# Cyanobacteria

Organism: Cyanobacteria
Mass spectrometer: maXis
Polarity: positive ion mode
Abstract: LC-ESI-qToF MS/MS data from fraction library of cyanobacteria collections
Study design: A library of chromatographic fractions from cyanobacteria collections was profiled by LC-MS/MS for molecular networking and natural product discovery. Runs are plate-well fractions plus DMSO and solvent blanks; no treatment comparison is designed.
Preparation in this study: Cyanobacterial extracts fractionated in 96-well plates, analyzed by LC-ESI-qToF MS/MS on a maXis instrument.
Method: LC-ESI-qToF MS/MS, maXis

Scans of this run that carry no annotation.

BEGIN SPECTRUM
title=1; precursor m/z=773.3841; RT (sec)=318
176.023  0.288 / 189.044  0.675 /
281.137  0.288 / 321.168  0.319 /
484.862  0.288 / 523.075  0.319 /
593.000  0.288 / 729.407  1.000 /
730.416  0.681 / 771.502  0.436
END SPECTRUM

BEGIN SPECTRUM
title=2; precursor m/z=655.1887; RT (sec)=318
509.213  0.321 / 523.195  0.703 /
533.219  0.307 / 539.225  0.741 /
540.234  0.530 / 551.219  0.426 /
553.209  0.703 / 554.212  0.353 /
568.232  1.000 / 569.233  0.311
END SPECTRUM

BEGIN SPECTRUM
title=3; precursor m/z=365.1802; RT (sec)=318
159.070  0.426 / 189.042  0.545 /
205.090  0.568 / 226.955  0.517 /
233.069  0.619 / 267.139  0.375 /
277.096  0.795 / 343.196  1.000 /
343.692  0.489 / 347.136  0.483
END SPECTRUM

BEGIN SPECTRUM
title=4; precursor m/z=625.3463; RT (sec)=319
625.394  1.000
END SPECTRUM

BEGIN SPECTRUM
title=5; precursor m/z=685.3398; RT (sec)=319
149.101  0.412 / 342.206  0.397 /
365.207  1.000 / 365.717  0.412 /
387.223  0.412 / 546.729  0.397 /
593.359  0.360 / 594.712  0.448 /
641.355  0.772 / 642.353  0.662
END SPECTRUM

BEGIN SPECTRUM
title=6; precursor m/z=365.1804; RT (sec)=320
100.989  0.468 / 144.058  0.412 /
159.113  0.423 / 233.071  1.000 /
234.194  0.577 / 249.120  0.400 /
262.124  0.509 / 277.094  0.600 /
344.202  0.377 / 363.188  0.417
END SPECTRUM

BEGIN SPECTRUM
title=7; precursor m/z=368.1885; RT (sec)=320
246.108  0.120 / 263.113  0.188 /
328.130  0.124 / 332.136  0.124 /
343.193  0.141 / 345.215  0.118 /
365.108  0.116 / 365.209  0.480 /
365.710  1.000 / 366.213  0.535
END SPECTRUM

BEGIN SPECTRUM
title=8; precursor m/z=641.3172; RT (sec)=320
233.190  0.236 / 343.194  1.000 /
344.212  0.232 / 365.214  0.428 /
365.717  0.228 / 431.258  0.260 /
507.488  0.272 / 597.317  0.320 /
599.243  0.252 / 618.782  0.252
END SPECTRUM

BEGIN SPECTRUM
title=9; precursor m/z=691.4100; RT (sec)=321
133.088  0.516 / 177.112  0.472 /
233.190  0.756 / 277.217  0.613 /
321.245  0.356 / 353.214  0.328 /
579.339  0.298 / 625.388  1.000 /
626.393  0.727 / 688.389  0.295
END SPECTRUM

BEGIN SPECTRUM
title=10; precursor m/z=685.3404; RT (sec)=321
277.091  0.270 / 277.210  0.380 /
303.112  0.335 / 555.243  0.260 /
564.930  0.295 / 597.334  0.585 /
625.377  0.330 / 629.325  0.275 /
641.355  1.000 / 642.355  0.595
END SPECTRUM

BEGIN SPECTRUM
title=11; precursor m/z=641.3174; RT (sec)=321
131.064  0.210 / 133.090  0.210 /
233.068  0.321 / 271.161  0.222 /
343.195  1.000 / 371.168  0.206 /
484.226  0.210 / 597.335  0.646 /
598.326  0.247 / 639.383  0.272
END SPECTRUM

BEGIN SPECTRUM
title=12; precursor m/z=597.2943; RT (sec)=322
153.069  0.326 / 177.115  0.279 /
233.190  0.291 / 321.181  1.000 /
321.690  0.419 / 370.179  0.285 /
416.120  0.297 / 489.583  0.332 /
510.279  0.564 / 553.301  0.419
END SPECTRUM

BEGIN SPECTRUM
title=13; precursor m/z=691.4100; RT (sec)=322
133.087  0.290 / 221.139  0.107 /
233.188  0.126 / 277.216  0.100 /
309.188  0.128 / 579.341  0.167 /
625.392  1.000 / 626.393  0.475 /
627.397  0.104 / 642.353  0.168
END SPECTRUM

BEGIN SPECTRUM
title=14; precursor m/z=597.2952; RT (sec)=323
233.069  0.489 / 265.120  0.300 /
277.097  0.539 / 303.124  0.294 /
321.180  0.311 / 321.684  1.000 /
342.209  0.278 / 427.510  0.283 /
438.040  0.333 / 553.301  0.906
END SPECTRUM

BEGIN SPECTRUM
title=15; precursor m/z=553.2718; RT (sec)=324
158.922  0.263 / 239.230  0.257 /
299.169  1.000 / 300.167  0.310 /
313.271  0.626 / 319.963  0.292 /
345.161  0.339 / 347.223  0.257 /
407.206  0.269 / 530.029  0.339
END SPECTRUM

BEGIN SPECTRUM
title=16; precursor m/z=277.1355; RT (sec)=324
139.046  0.522 / 145.018  0.814 /
148.043  0.460 / 160.055  0.469 /
161.064  0.487 / 233.067  1.000 /
251.078  0.690 / 253.150  0.549 /
259.089  0.610 / 275.200  0.743
END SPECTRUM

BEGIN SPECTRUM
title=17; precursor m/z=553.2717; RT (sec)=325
270.958  0.505 / 296.204  0.536 /
299.167  1.000 / 321.122  0.484 /
451.131  0.505 / 480.477  0.526 /
483.071  0.516 / 487.837  0.680 /
508.618  0.567 / 524.808  0.495
END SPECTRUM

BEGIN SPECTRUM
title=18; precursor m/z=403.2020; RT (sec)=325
127.036  0.704 / 144.079  0.580 /
163.108  0.654 / 227.933  0.580 /
251.096  0.568 / 291.072  0.691 /
293.136  1.000 / 337.130  0.593 /
364.135  0.716 / 369.218  0.580
END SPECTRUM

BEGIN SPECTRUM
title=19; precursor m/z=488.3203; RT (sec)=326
121.064  0.279 / 133.102  0.235 /
165.092  0.194 / 177.113  0.268 /
359.204  0.641 / 442.188  0.309 /
456.263  0.300 / 471.332  1.000 /
472.336  0.226 / 473.334  0.200
END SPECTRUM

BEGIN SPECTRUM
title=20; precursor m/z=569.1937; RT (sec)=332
135.051  0.338 / 228.958  0.345 /
230.104  0.378 / 386.214  0.406 /
499.255  0.351 / 525.214  0.601 /
526.214  0.345 / 551.234  0.433 /
554.217  1.000 / 555.222  0.351
END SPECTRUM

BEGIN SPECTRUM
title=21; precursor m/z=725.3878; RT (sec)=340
107.965  0.763 / 140.071  1.000 /
205.102  0.729 / 232.091  0.746 /
293.160  0.814 / 299.170  0.847 /
341.040  0.814 / 407.258  0.746 /
475.786  0.847 / 723.502  0.864
END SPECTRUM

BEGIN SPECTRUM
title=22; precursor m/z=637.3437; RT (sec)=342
142.940  0.677 / 163.075  0.632 /
221.120  0.853 / 279.181  0.691 /
352.101  0.647 / 495.111  0.897 /
543.341  0.662 / 559.264  0.735 /
572.560  0.706 / 602.330  1.000
END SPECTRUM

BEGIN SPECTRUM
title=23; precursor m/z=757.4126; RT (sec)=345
226.949  0.867 / 334.901  0.700 /
428.226  0.700 / 431.021  1.000 /
437.254  0.783 / 507.276  0.783 /
517.143  0.817 / 567.330  0.833 /
577.193  0.850 / 753.037  0.967
END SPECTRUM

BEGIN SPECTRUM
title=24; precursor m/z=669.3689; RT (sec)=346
349.234  0.684 / 351.238  0.411 /
539.223  0.384 / 551.232  0.526 /
553.203  0.726 / 555.232  0.421 /
568.233  1.000 / 569.236  0.363 /
570.232  0.510 / 595.218  0.500
END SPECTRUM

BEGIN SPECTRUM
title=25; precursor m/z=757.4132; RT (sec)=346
45.060  0.788 / 140.082  0.924 /
320.907  0.712 / 329.121  0.712 /
371.174  0.742 / 380.797  1.000 /
407.109  0.696 / 520.265  0.727 /
564.380  0.848 / 691.262  0.788
END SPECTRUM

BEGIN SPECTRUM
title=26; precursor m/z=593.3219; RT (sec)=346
156.072  0.200 / 213.092  0.188 /
226.990  0.188 / 320.255  0.233 /
414.821  0.196 / 438.119  0.188 /
469.241  0.290 / 556.340  0.188 /
556.851  0.204 / 591.405  1.000
END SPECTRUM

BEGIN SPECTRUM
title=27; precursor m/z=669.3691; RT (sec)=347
509.215  0.529 / 539.231  0.541 /
540.238  0.482 / 551.231  1.000 /
552.242  0.412 / 553.202  0.576 /
554.211  0.418 / 568.234  0.682 /
569.231  0.670 / 596.216  0.435
END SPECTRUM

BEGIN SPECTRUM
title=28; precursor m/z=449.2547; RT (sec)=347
166.095  0.364 / 365.158  0.386 /
366.211  0.371 / 383.156  0.402 /
384.100  0.409 / 401.173  1.000 /
405.168  0.477 / 412.224  0.470 /
420.166  0.371 / 435.229  0.402
END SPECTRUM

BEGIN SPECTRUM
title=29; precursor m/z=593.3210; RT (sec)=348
91.060  0.148 / 219.038  0.187 /
438.677  0.164 / 462.784  0.164 /
530.128  0.164 / 537.231  0.157 /
548.035  0.193 / 559.856  0.151 /
584.866  0.213 / 591.407  1.000
END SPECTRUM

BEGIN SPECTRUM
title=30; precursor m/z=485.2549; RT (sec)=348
291.236  0.613 / 318.203  0.570 /
332.890  0.613 / 365.144  0.731 /
371.167  0.570 / 383.150  1.000 /
401.167  0.967 / 411.218  0.591 /
419.174  0.591 / 442.193  0.699
END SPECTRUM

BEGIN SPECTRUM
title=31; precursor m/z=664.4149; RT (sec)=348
176.897  0.927 / 206.950  0.750 /
345.208  0.706 / 371.161  1.000 /
442.771  0.691 / 551.226  0.941 /
553.195  0.691 / 554.206  0.956 /
570.257  0.706 / 589.172  0.765
END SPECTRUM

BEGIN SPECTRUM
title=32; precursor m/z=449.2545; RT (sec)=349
140.042  0.946 / 254.158  0.804 /
332.887  0.786 / 337.086  0.839 /
337.165  0.857 / 384.253  0.875 /
401.163  0.767 / 427.231  1.000 /
428.213  0.821 / 447.229  0.911
END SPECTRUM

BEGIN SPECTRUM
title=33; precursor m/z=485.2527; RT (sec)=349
133.085  0.555 / 155.099  0.598 /
177.112  0.696 / 232.901  0.674 /
381.185  0.576 / 383.155  1.000 /
419.163  0.924 / 431.765  0.565 /
442.191  0.696 / 471.344  0.565
END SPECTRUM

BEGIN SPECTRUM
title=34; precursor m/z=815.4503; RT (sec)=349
171.060  0.703 / 327.089  0.608 /
384.140  0.649 / 556.349  0.608 /
592.495  1.000 / 681.779  0.622 /
717.482  0.595 / 813.051  0.649 /
813.468  0.946 / 813.507  0.622
END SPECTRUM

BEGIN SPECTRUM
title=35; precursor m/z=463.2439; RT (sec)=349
187.038  0.592 / 188.917  0.602 /
292.176  0.570 / 365.147  0.678 /
375.881  0.549 / 385.994  0.505 /
389.217  0.893 / 389.725  0.505 /
400.730  0.527 / 460.275  1.000
END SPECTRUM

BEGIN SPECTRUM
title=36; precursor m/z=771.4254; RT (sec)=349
149.097  0.527 / 240.113  0.742 /
247.201  0.484 / 306.131  0.559 /
311.263  0.495 / 538.306  0.473 /
567.837  0.591 / 768.834  0.516 /
769.148  0.548 / 769.468  1.000
END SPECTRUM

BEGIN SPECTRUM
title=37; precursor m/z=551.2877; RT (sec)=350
142.065  0.127 / 311.007  0.099 /
367.946  0.099 / 453.678  0.111 /
483.013  0.087 / 485.787  0.184 /
527.255  0.109 / 548.386  0.103 /
549.219  0.087 / 549.338  1.000
END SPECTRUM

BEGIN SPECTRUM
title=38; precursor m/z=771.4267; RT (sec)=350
135.005  0.491 / 158.965  0.510 /
244.123  0.510 / 350.888  0.547 /
435.215  0.453 / 479.266  0.453 /
516.315  0.510 / 580.304  0.443 /
767.510  0.613 / 769.456  1.000
END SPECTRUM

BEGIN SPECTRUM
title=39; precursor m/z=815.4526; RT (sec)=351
192.934  0.448 / 213.034  0.562 /
220.933  0.448 / 250.932  0.486 /
272.732  0.457 / 315.183  0.476 /
366.241  0.486 / 551.011  0.553 /
658.655  0.457 / 813.492  1.000
END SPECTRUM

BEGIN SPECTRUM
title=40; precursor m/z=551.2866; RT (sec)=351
119.031  0.110 / 133.085  0.097 /
195.102  0.099 / 217.178  0.097 /
221.137  0.095 / 244.126  0.095 /
485.277  0.097 / 488.763  0.097 /
518.789  0.126 / 549.341  1.000
END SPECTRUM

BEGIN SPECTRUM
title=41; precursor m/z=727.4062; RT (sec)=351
211.118  0.209 / 249.048  0.248 /
251.064  0.243 / 284.919  0.252 /
337.100  0.214 / 375.201  0.233 /
419.186  0.233 / 457.066  0.224 /
464.267  0.209 / 725.445  1.000
END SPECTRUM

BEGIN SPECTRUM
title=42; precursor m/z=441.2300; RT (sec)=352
147.079  0.509 / 155.094  0.509 /
209.115  0.815 / 221.137  1.000 /
238.746  0.611 / 331.226  0.537 /
365.130  0.528 / 372.178  0.500 /
433.115  0.593 / 438.253  0.732
END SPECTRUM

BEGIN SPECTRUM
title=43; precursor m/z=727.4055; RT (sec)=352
171.060  0.461 / 199.099  0.417 /
265.174  0.417 / 359.185  0.426 /
446.989  0.504 / 463.251  0.574 /
577.364  0.443 / 596.881  0.426 /
707.692  0.452 / 725.439  1.000
END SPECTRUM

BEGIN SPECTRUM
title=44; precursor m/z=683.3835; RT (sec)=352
139.114  0.135 / 170.094  0.180 /
174.939  0.141 / 315.179  0.159 /
554.234  0.150 / 638.436  0.141 /
645.813  0.138 / 668.368  0.144 /
679.455  0.195 / 681.422  1.000
END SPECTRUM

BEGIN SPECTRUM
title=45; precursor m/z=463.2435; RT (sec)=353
232.130  0.640 / 352.982  0.628 /
355.424  0.768 / 365.147  0.756 /
375.203  0.605 / 389.717  0.709 /
424.052  0.628 / 452.293  0.628 /
452.784  1.000 / 460.335  0.803
END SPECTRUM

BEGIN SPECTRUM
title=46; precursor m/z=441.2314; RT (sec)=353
167.086  0.491 / 182.082  0.500 /
371.159  1.000 / 386.209  0.509 /
419.236  0.581 / 430.291  0.518 /
431.286  0.482 / 438.759  0.661 /
439.227  0.473 / 439.261  0.563
END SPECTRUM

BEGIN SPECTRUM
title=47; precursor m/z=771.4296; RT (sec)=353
201.086  0.827 / 287.143  0.793 /
389.246  0.758 / 392.129  0.793 /
421.200  0.758 / 533.671  1.000 /
597.139  0.758 / 616.816  0.775 /
767.523  0.862 / 769.474  0.983
END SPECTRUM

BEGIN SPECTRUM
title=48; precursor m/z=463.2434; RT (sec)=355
144.079  0.805 / 166.092  0.818 /
226.948  0.675 / 297.166  0.805 /
316.141  0.883 / 419.249  0.909 /
441.039  0.766 / 445.135  0.689 /
460.265  0.987 / 461.284  1.000
END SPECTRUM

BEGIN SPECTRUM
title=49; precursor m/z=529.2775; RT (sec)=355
133.090  0.711 / 254.154  0.553 /
291.231  0.597 / 455.260  0.711 /
464.263  0.570 / 518.321  0.719 /
521.918  0.588 / 526.306  0.632 /
526.828  1.000 / 527.322  0.641
END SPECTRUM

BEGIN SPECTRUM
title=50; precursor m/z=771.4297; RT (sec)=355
296.981  0.629 / 365.263  0.729 /
371.176  0.715 / 537.249  0.729 /
567.182  0.643 / 626.994  0.700 /
699.399  0.686 / 703.822  0.672 /
735.270  0.657 / 769.488  1.000
END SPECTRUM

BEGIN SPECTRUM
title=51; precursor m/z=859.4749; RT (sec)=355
248.225  0.723 / 407.865  0.785 /
413.084  0.723 / 463.255  0.677 /
501.109  0.693 / 518.342  0.723 /
711.078  0.677 / 783.730  0.769 /
793.470  0.677 / 856.595  1.000
END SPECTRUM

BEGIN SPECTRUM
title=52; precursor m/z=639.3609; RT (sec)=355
214.117  0.230 / 258.151  0.204 /
264.028  0.208 / 328.216  0.251 /
349.231  0.208 / 455.519  0.230 /
483.752  0.217 / 520.183  0.268 /
621.262  0.238 / 637.387  1.000
END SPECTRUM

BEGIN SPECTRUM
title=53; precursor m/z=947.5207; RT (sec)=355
158.964  0.766 / 207.104  0.917 /
644.463  0.750 / 676.365  0.766 /
749.436  0.733 / 797.809  0.816 /
878.683  0.783 / 923.895  0.816 /
943.989  1.000 / 944.947  1.000
END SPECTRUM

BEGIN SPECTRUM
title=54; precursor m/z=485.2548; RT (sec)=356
165.090  0.703 / 177.113  0.729 /
188.106  0.812 / 199.124  0.656 /
291.229  0.615 / 474.292  1.000 /
474.802  0.755 / 482.277  0.620 /
482.789  0.604 / 483.312  0.594
END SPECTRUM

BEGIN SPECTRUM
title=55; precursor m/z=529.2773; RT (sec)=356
360.057  0.658 / 455.254  1.000 /
518.323  0.606 / 518.836  0.702 /
519.335  0.579 / 525.269  0.509 /
526.309  0.719 / 526.833  0.737 /
527.305  0.755 / 527.341  0.658
END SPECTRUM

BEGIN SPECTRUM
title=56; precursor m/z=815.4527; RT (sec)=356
248.216  0.684 / 463.247  1.000 /
480.270  0.645 / 581.205  0.737 /
594.220  0.948 / 604.861  0.631 /
691.330  0.645 / 800.796  0.711 /
811.554  0.948 / 812.552  0.868
END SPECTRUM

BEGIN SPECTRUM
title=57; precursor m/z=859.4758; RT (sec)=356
397.240  0.694 / 542.766  0.694 /
729.836  0.790 / 730.987  0.887 /
773.841  1.000 / 834.260  0.726 /
839.349  0.774 / 855.572  0.726 /
856.573  1.000 / 857.082  0.855
END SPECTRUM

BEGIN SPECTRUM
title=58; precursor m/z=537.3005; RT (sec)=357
142.037  0.283 / 166.092  0.324 /
197.097  0.267 / 321.138  0.256 /
498.498  0.298 / 507.303  1.000 /
507.791  0.393 / 515.786  0.298 /
522.314  0.272 / 528.307  0.267
END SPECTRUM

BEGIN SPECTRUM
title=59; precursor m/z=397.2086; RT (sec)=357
112.047  0.639 / 130.050  0.778 /
155.099  0.722 / 173.096  0.680 /
215.031  0.736 / 234.074  0.625 /
249.924  0.611 / 319.209  0.722 /
394.228  0.709 / 394.724  1.000
END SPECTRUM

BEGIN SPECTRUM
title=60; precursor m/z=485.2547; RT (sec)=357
127.148  0.499 / 133.088  0.536 /
177.113  0.615 / 221.136  0.382 /
411.225  0.385 / 474.801  0.379 /
482.281  1.000 / 482.786  0.427 /
482.804  0.624 / 483.281  0.436
END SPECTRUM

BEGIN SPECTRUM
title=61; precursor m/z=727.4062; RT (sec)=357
199.095  0.658 / 302.154  0.763 /
331.193  0.908 / 349.256  0.816 /
455.218  0.658 / 642.818  0.724 /
655.366  0.855 / 657.863  0.724 /
663.397  0.750 / 723.513  1.000
END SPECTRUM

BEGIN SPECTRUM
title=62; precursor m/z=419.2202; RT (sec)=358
121.065  0.813 / 171.060  0.859 /
199.125  0.542 / 305.863  0.448 /
340.694  0.486 / 350.914  0.477 /
403.240  0.504 / 416.242  0.944 /
416.744  1.000 / 417.241  0.542
END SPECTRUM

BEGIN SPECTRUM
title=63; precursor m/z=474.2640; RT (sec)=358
311.204  0.219 / 407.195  0.234 /
411.227  0.434 / 411.730  0.194 /
441.263  1.000 / 441.770  0.501 /
449.252  0.250 / 450.255  0.191 /
451.232  0.254 / 471.762  0.222
END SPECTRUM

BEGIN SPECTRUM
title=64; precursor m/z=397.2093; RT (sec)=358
116.074  0.490 / 122.073  0.552 /
265.135  0.594 / 285.137  0.490 /
286.301  0.490 / 340.000  0.490 /
347.185  0.531 / 394.231  0.906 /
394.726  1.000 / 395.201  0.625
END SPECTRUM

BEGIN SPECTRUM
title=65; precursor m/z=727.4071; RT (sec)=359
215.118  0.734 / 259.121  0.773 /
433.002  0.500 / 723.502  0.883 /
724.509  1.000 / 725.422  0.492
END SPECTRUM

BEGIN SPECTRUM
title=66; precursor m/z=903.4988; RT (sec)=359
199.040  0.630 / 213.112  0.532 /
226.955  0.608 / 291.232  1.000 /
522.068  0.619 / 564.626  0.500 /
834.823  0.608 / 854.829  0.587 /
899.615  0.923 / 900.612  0.858
END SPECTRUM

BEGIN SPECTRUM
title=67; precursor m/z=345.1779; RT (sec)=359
133.090  0.787 / 156.087  0.852 /
169.052  0.869 / 209.062  0.705 /
222.901  0.852 / 265.132  0.721 /
276.074  0.787 / 325.188  0.869 /
343.155  0.820 / 343.195  1.000
END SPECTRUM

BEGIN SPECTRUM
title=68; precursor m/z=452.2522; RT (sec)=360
133.087  0.444 / 188.102  0.362 /
210.114  0.397 / 254.148  0.265 /
291.227  0.397 / 389.212  0.385 /
419.248  1.000 / 419.745  0.297 /
427.231  0.241 / 449.285  0.306
END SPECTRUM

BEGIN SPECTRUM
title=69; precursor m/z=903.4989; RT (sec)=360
178.114  0.482 / 271.147  0.435 /
334.242  0.435 / 661.732  0.583 /
744.716  0.463 / 760.744  0.445 /
871.343  0.426 / 898.602  0.963 /
899.618  1.000 / 900.626  0.796
END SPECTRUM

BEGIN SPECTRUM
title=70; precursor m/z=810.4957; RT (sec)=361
133.085  0.917 / 177.115  0.427 /
247.209  0.393 / 255.059  0.359 /
291.231  1.000 / 483.730  0.359 /
691.723  0.359 / 729.386  0.393 /
793.539  0.483 / 808.552  0.407
END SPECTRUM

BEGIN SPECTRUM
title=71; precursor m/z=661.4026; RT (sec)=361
133.087  0.577 / 145.105  0.423 /
165.091  0.537 / 175.093  0.550 /
177.113  0.483 / 221.139  0.644 /
247.206  0.503 / 281.246  0.409 /
291.230  1.000 / 349.234  0.396
END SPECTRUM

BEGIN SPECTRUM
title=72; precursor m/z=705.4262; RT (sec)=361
133.084  0.761 / 177.110  0.779 /
226.949  0.405 / 247.206  0.884 /
292.237  0.436 / 309.185  0.687 /
371.243  0.374 / 430.910  0.454 /
568.230  0.393 / 639.409  1.000
END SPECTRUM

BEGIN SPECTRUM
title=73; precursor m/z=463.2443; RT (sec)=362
177.114  0.286 / 215.097  0.233 /
221.141  0.230 / 291.229  0.394 /
389.220  0.402 / 389.719  0.494 /
452.279  0.373 / 459.294  0.278 /
460.270  0.867 / 460.767  1.000
END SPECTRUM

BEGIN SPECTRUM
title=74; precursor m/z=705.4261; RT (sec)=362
131.070  0.514 / 133.089  0.467 /
164.113  0.421 / 177.111  0.776 /
221.137  0.463 / 235.133  0.561 /
291.227  1.000 / 335.260  0.930 /
573.393  0.495 / 639.411  0.673
END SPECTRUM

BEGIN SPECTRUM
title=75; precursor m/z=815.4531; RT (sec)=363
811.565  1.000 / 812.565  0.648
END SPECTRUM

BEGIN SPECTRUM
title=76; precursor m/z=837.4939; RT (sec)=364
133.085  0.210 / 175.097  0.140 /
177.112  0.164 / 247.203  0.285 /
771.486  1.000 / 772.488  0.357 /
773.491  0.111 / 787.445  0.105 /
833.495  0.153 / 834.484  0.138
END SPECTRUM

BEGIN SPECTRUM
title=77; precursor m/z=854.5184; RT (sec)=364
133.082  0.838 / 177.115  0.811 /
247.207  0.901 / 291.232  1.000 /
292.237  0.685 / 346.196  0.477 /
435.229  0.469 / 771.488  0.667 /
788.460  0.496 / 837.555  0.828
END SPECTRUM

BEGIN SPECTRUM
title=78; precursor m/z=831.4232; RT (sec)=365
158.962  0.537 / 218.197  0.537 /
397.240  0.516 / 452.839  0.632 /
743.427  0.821 / 787.447  1.000 /
788.459  0.568 / 819.999  0.526 /
827.505  0.526 / 829.526  0.737
END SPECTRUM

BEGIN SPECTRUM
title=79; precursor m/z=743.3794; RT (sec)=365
137.138  0.591 / 254.043  0.570 /
291.231  1.000 / 335.265  0.645 /
372.214  0.591 / 491.102  0.591 /
622.637  0.559 / 699.405  0.559 /
740.458  0.677 / 741.478  0.763
END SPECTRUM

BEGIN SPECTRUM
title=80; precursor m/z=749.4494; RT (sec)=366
133.087  0.617 / 175.096  0.562 /
177.111  1.000 / 247.205  0.761 /
248.209  0.534 / 291.232  0.877 /
309.192  0.466 / 317.248  0.455 /
335.257  0.481 / 683.433  0.796
END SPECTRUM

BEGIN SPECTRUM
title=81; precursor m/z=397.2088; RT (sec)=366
129.056  0.158 / 140.064  0.116 /
165.089  0.121 / 177.112  0.139 /
178.120  0.134 / 220.097  0.127 /
235.080  0.118 / 394.229  1.000 /
394.730  0.918 / 395.230  0.319
END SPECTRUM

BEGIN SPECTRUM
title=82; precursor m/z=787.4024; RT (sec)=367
221.131  0.344 / 226.957  0.238 /
245.156  0.282 / 277.097  0.348 /
291.126  0.242 / 699.394  0.300 /
728.466  0.335 / 743.418  1.000 /
744.426  0.269 / 783.476  0.286
END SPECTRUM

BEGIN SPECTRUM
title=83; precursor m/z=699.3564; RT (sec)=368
277.097  0.740 / 289.244  0.510 /
372.713  0.580 / 394.228  0.700 /
435.208  0.510 / 542.228  0.500 /
610.192  0.520 / 655.372  1.000 /
656.384  0.680 / 696.446  0.690
END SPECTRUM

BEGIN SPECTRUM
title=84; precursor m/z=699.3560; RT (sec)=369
121.070  0.527 / 233.101  0.434 /
264.935  0.465 / 277.097  0.442 /
372.715  1.000 / 419.196  0.450 /
452.001  0.419 / 539.775  0.426 /
655.370  0.519 / 696.448  0.434
END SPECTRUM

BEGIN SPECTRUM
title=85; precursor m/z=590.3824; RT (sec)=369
177.110  0.154 / 221.149  0.145 /
247.208  0.340 / 291.231  0.208 /
317.246  0.133 / 447.262  0.278 /
509.274  0.139 / 573.398  1.000 /
574.405  0.139 / 575.403  0.134
END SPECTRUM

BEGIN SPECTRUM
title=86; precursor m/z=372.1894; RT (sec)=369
150.066  0.310 / 154.055  0.280 /
183.079  0.315 / 189.043  0.420 /
233.071  1.000 / 234.108  0.285 /
277.130  0.280 / 284.348  0.375 /
350.204  0.295 / 361.164  0.300
END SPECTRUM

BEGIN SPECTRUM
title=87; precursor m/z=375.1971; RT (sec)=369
107.971  0.122 / 121.070  0.120 /
133.058  0.140 / 149.131  0.122 /
189.049  0.159 / 199.102  0.140 /
323.053  0.120 / 372.216  0.531 /
372.717  1.000 / 373.220  0.539
END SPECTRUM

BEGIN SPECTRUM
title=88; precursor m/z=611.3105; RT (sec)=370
207.033  0.853 / 291.194  0.771 /
301.140  0.934 / 329.699  0.885 /
350.202  0.771 / 389.851  0.803 /
399.703  0.885 / 521.841  0.853 /
594.332  1.000 / 597.348  0.787
END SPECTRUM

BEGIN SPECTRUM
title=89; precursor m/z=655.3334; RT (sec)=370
218.103  0.461 / 288.910  0.340 /
350.198  0.369 / 350.706  0.397 /
441.182  0.333 / 524.248  0.397 /
611.340  1.000 / 612.353  0.652 /
633.469  0.340 / 653.413  0.475
END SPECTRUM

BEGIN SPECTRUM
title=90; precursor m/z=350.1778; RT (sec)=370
189.043  0.721 / 233.069  1.000 /
242.291  0.481 / 251.084  0.405 /
263.951  0.373 / 277.098  0.513 /
306.187  0.373 / 312.694  0.386 /
323.117  0.462 / 329.093  0.437
END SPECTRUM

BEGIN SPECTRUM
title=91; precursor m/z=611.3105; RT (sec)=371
251.043  0.530 / 272.203  0.565 /
301.145  0.812 / 305.209  0.718 /
328.195  1.000 / 329.689  0.577 /
350.199  0.683 / 411.081  0.635 /
431.741  0.977 / 461.651  0.612
END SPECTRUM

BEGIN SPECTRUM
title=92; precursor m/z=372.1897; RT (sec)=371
138.043  0.405 / 145.052  0.421 /
147.116  0.405 / 200.971  0.405 /
205.094  0.468 / 233.077  0.579 /
258.280  0.445 / 303.106  0.405 /
321.123  0.476 / 350.194  1.000
END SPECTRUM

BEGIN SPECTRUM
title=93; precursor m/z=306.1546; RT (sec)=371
116.022  0.456 / 130.048  0.552 /
174.077  0.408 / 189.046  0.408 /
208.056  0.424 / 250.117  0.536 /
262.150  0.504 / 277.101  1.000 /
278.098  0.528 / 297.071  0.472
END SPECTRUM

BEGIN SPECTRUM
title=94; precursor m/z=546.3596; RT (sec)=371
121.067  0.426 / 127.039  0.341 /
217.108  0.358 / 221.140  0.500 /
247.208  0.455 / 284.171  0.386 /
335.256  0.613 / 403.229  0.636 /
529.373  1.000 / 530.374  0.682
END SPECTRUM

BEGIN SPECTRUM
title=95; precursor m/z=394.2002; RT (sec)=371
145.014  0.587 / 147.087  0.533 /
174.074  0.674 / 221.111  0.652 /
233.064  1.000 / 240.027  0.500 /
277.067  0.533 / 295.160  0.674 /
368.836  0.641 / 372.222  0.511
END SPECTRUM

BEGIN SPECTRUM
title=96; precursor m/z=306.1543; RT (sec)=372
115.036  0.844 / 124.044  0.649 /
127.054  0.663 / 189.044  1.000 /
196.081  0.727 / 233.019  0.792 /
233.068  0.805 / 277.219  0.714 /
287.042  0.805 / 297.156  0.649
END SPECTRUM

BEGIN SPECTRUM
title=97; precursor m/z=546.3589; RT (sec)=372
177.107  0.188 / 221.137  0.202 /
247.203  0.349 / 248.210  0.183 /
287.143  0.218 / 291.234  0.368 /
403.231  0.311 / 465.243  0.180 /
529.375  1.000 / 530.382  0.333
END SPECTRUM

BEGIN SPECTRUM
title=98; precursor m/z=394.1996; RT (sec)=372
177.120  0.750 / 217.835  0.795 /
247.226  1.000 / 277.096  1.000 /
281.089  0.868 / 281.236  0.765 /
335.163  0.779 / 342.706  0.736 /
372.214  0.839 / 391.247  0.750
END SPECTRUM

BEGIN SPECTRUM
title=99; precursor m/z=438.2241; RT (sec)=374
117.109  0.887 / 165.093  0.944 /
200.108  0.981 / 215.080  0.811 /
255.075  0.849 / 291.233  1.000 /
319.148  0.830 / 417.195  0.849 /
419.120  0.849 / 435.249  0.849
END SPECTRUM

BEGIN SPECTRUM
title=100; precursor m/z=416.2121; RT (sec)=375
208.107  0.779 / 251.139  0.779 /
293.125  0.864 / 351.137  1.000 /
375.236  0.864 / 394.229  0.966 /
395.176  0.932 / 395.730  0.830 /
396.771  0.983 / 414.229  0.830
END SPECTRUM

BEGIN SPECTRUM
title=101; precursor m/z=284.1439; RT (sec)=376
131.057  0.857 / 145.019  0.730 /
174.074  0.841 / 183.996  0.857 /
194.990  0.809 / 198.936  0.746 /
229.138  0.825 / 264.247  0.762 /
267.909  0.778 / 282.278  1.000
END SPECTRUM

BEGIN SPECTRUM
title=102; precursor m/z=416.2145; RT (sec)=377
133.086  0.877 / 149.131  0.895 /
165.093  0.982 / 235.983  0.860 /
278.890  0.842 / 298.095  0.860 /
346.202  0.860 / 369.159  0.982 /
387.155  0.965 / 413.257  1.000
END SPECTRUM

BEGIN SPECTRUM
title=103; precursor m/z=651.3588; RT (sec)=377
151.081  0.460 / 269.242  0.549 /
337.219  0.469 / 364.175  0.478 /
375.236  0.425 / 446.180  0.460 /
524.231  0.460 / 550.267  0.434 /
560.071  0.469 / 649.446  1.000
END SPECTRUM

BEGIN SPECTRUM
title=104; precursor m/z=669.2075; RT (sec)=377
345.202  0.214 / 511.238  0.222 /
539.231  0.375 / 553.244  0.883 /
554.249  0.355 / 565.250  0.287 /
567.228  0.641 / 568.225  0.309 /
582.246  1.000 / 667.238  0.349
END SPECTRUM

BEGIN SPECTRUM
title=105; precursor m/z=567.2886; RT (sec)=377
158.963  0.611 / 333.172  0.681 /
338.112  0.708 / 434.310  0.666 /
498.816  0.625 / 523.283  0.625 /
543.292  0.666 / 551.238  0.736 /
564.361  0.986 / 565.243  1.000
END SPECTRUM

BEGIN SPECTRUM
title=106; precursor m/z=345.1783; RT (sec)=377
107.056  1.000 / 214.019  0.750 /
227.901  0.804 / 265.181  0.732 /
278.104  0.893 / 278.901  0.732 /
292.062  0.946 / 302.139  0.732 /
302.187  0.839 / 343.215  0.964
END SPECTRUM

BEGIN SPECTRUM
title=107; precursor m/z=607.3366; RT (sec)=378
301.140  0.548 / 310.143  0.524 /
345.203  1.000 / 441.773  0.524 /
475.011  0.512 / 509.140  0.703 /
523.240  0.500 / 523.714  0.488 /
552.276  0.536 / 605.338  0.667
END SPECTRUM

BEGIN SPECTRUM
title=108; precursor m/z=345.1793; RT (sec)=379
182.109  0.359 / 209.116  0.397 /
219.176  0.565 / 232.132  0.351 /
236.877  0.359 / 242.285  0.374 /
280.265  0.481 / 307.929  0.359 /
311.153  0.374 / 343.193  1.000
END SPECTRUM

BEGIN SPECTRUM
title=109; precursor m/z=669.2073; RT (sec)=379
345.198  0.452 / 524.229  0.382 /
553.240  0.815 / 554.250  0.841 /
565.251  0.433 / 567.222  0.561 /
568.231  1.000 / 580.225  0.414 /
582.242  0.433 / 583.253  0.987
END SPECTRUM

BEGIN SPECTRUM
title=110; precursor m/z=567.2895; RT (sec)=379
191.092  0.593 / 233.075  0.593 /
263.133  0.654 / 313.263  0.630 /
362.937  0.827 / 405.167  0.593 /
564.360  0.765 / 565.131  0.765 /
565.241  1.000 / 565.328  0.976
END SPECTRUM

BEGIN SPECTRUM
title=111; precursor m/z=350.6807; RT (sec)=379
145.049  0.569 / 166.084  0.615 /
175.076  0.496 / 189.051  0.743 /
196.081  0.550 / 200.105  0.468 /
227.105  0.523 / 233.070  1.000 /
277.107  0.486 / 348.224  0.651
END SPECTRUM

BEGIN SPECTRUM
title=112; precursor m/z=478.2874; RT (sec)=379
177.117  0.386 / 350.279  0.379 /
397.173  0.414 / 434.257  1.000 /
435.257  0.414 / 441.766  0.514 /
442.263  0.393 / 448.299  0.464 /
450.296  0.521 / 471.920  0.393
END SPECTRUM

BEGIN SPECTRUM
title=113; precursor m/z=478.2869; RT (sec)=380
165.132  0.312 / 210.116  0.353 /
221.142  0.318 / 434.254  1.000 /
434.680  0.341 / 435.261  0.422 /
441.883  0.324 / 449.283  0.497 /
450.283  0.399 / 476.283  0.318
END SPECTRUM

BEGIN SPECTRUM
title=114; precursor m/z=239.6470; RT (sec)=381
143.058  0.444 / 151.086  0.419 /
176.096  0.468 / 196.106  0.411 /
199.144  0.411 / 204.121  0.814 /
217.271  0.427 / 218.137  0.774 /
219.144  0.403 / 225.147  1.000
END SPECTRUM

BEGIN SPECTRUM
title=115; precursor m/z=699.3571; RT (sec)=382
226.953  0.161 / 247.216  0.143 /
302.143  0.119 / 375.255  0.126 /
388.711  0.107 / 477.148  0.119 /
655.372  0.473 / 695.444  0.183 /
696.502  0.112 / 697.412  1.000
END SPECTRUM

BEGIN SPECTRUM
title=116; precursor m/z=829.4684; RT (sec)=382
107.083  0.598 / 241.128  0.688 /
337.125  0.727 / 362.306  0.585 /
366.267  0.767 / 560.881  1.000 /
594.932  0.624 / 814.360  0.598 /
826.168  0.806 / 827.506  0.961
END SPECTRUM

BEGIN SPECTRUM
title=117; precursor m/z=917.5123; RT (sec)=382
200.863  0.389 / 220.935  0.476 /
419.176  0.389 / 490.224  0.421 /
556.183  0.365 / 561.405  0.373 /
677.976  1.000 / 760.194  0.413 /
789.977  0.437 / 841.308  0.460
END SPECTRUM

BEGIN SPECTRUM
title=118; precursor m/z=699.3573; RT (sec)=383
90.978  0.209 / 158.966  0.216 /
226.944  0.197 / 251.023  0.197 /
393.319  0.220 / 512.360  0.197 /
537.212  0.197 / 655.362  0.354 /
656.377  0.209 / 697.421  1.000
END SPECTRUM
